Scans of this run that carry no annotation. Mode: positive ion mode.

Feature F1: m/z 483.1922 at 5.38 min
480.232:100 481.233:71 158.061:3 220.938:3 454.477:3 255.138:3 471.431:3 148.041:3 143.086:3 370.888:3 480.793:2 272.069:2 301.919:2 480.172:2 207.175:2 250.195:2 458.231:2 480.045:2 424.267:2 303.186:2 337.068:2 477.817:2 197.994:2 223.864:2 288.930:2 408.207:2 398.139:2 478.219:2

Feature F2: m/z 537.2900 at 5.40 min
494.201:100 478.237:60 294.174:56 438.175:46 159.017:45 342.169:43 432.194:42 422.866:41 489.488:39 380.192:38 434.194:37 457.728:35 461.290:34 481.167:34 215.092:34 392.863:34 306.162:33 411.696:33 508.224:31 336.064:30 439.177:30 446.234:30 338.077:29 369.169:28 410.163:28 312.159:28 397.035:28 209.104:27

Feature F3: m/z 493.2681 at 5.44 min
171.062:100 437.190:100 111.055:82 233.046:79 288.940:76 381.186:74 155.063:68 241.104:68 350.900:68 300.931:65 355.049:65 226.962:63 271.121:62 387.674:62 181.993:60 281.146:60 459.283:60 276.888:59 401.154:57 463.099:57 235.138:54 287.147:54 338.037:54 365.146:54 422.211:54 490.222:54 120.046:53 140.147:53

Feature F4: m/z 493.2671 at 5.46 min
135.049:100 441.877:100 289.921:96 476.173:94 442.198:93 245.120:91 242.282:87 253.102:81 355.927:81 425.250:81 490.324:81 491.272:81 466.183:80 328.811:78 456.681:78 464.655:78 474.208:78 456.154:76 441.697:74 465.211:74 169.076:72 271.901:70 147.117:69 307.152:69 237.021:67 407.375:67 490.247:67 445.192:65

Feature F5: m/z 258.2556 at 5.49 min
189.162:100 256.262:49 256.299:46 200.133:44 230.111:41 198.077:39 151.109:37 220.122:37 229.122:37 137.061:35 236.155:35 207.178:34 122.069:33 166.165:33 190.170:33 119.091:33 139.115:33 162.974:32 239.912:31 163.158:31 95.083:29 138.095:29 165.166:29 214.901:29 214.998:28 133.100:28 197.974:28 135.077:27

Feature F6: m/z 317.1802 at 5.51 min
315.226:100 178.007:36 302.209:36 198.111:34 315.186:32 271.888:31 209.153:30 101.017:28 255.905:27 161.140:26 233.043:26 247.151:26 242.291:25 208.133:24 243.784:24 232.936:23 297.873:23

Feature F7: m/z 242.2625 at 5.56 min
162.119:100 220.046:95 180.129:87 66.030:86 135.091:83 194.057:81 140.142:75 107.969:71 184.030:70 205.129:65 126.967:64 147.110:64 164.964:62 240.091:59 179.036:57

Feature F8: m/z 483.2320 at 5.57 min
480.230:100 481.233:49 193.985:5 358.910:5 147.898:4 444.126:4 296.196:4 405.890:4 419.835:4 430.899:4 423.107:4 435.708:4 371.148:4 310.340:4 463.013:4 416.283:4 424.217:4 309.899:3 416.847:3 483.232:3 196.956:3 240.924:3 213.114:3 357.152:3 386.863:3 395.122:3 441.296:3 475.757:3

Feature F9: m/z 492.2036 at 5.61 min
442.206:100 288.918:95 437.192:79 263.068:66 164.069:65 490.233:62 374.814:61 414.198:60 429.500:60 479.157:59 279.051:57 414.271:55 486.994:55 489.844:55 175.038:54 252.017:54 367.217:54 298.069:52 361.368:52 443.719:52 448.051:52 385.987:51 278.224:50 474.239:50 262.146:49 307.183:49 381.174:49 183.103:48

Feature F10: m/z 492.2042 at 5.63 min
365.142:100 421.227:73 288.921:65 443.196:59 460.192:56 405.301:50 442.316:47 417.282:46 165.166:45 298.729:45 417.933:45 167.141:42 408.150:42 372.249:41 278.214:40 405.173:40 311.375:37 424.414:36 234.899:36 459.193:36 411.268:35 166.009:34 483.680:34 133.088:33 223.150:33 490.223:33 258.886:32 290.247:32

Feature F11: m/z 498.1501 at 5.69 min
495.251:100 496.255:24 226.953:16 494.252:15 496.195:12 333.170:11 279.181:11 432.218:11 158.969:10 441.430:9 466.238:9 495.200:9 302.140:9 400.015:9 455.122:9 412.181:8 494.409:8 190.830:8 402.210:8 270.328:8 387.330:8 200.048:7 463.352:7 496.599:6 495.080:5

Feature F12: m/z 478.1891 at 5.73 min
326.129:100 325.314:91 310.930:84 441.819:84 198.033:83 249.069:81 182.073:80 236.201:77 264.320:77 437.913:77 214.916:75 476.247:75 200.063:73 226.061:73 451.855:73 194.040:72 347.223:72 406.168:72 452.234:72 278.208:69 405.001:69 428.165:69 456.660:69 218.084:67 465.260:67 476.127:67 214.095:66 255.088:64

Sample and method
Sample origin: Cyanobacteria
Acquired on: maXis
Preparation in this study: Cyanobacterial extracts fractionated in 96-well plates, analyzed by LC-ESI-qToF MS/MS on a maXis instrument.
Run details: method: LC-ESI-qToF MS/MS, maXis
Data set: Cyanobacteria
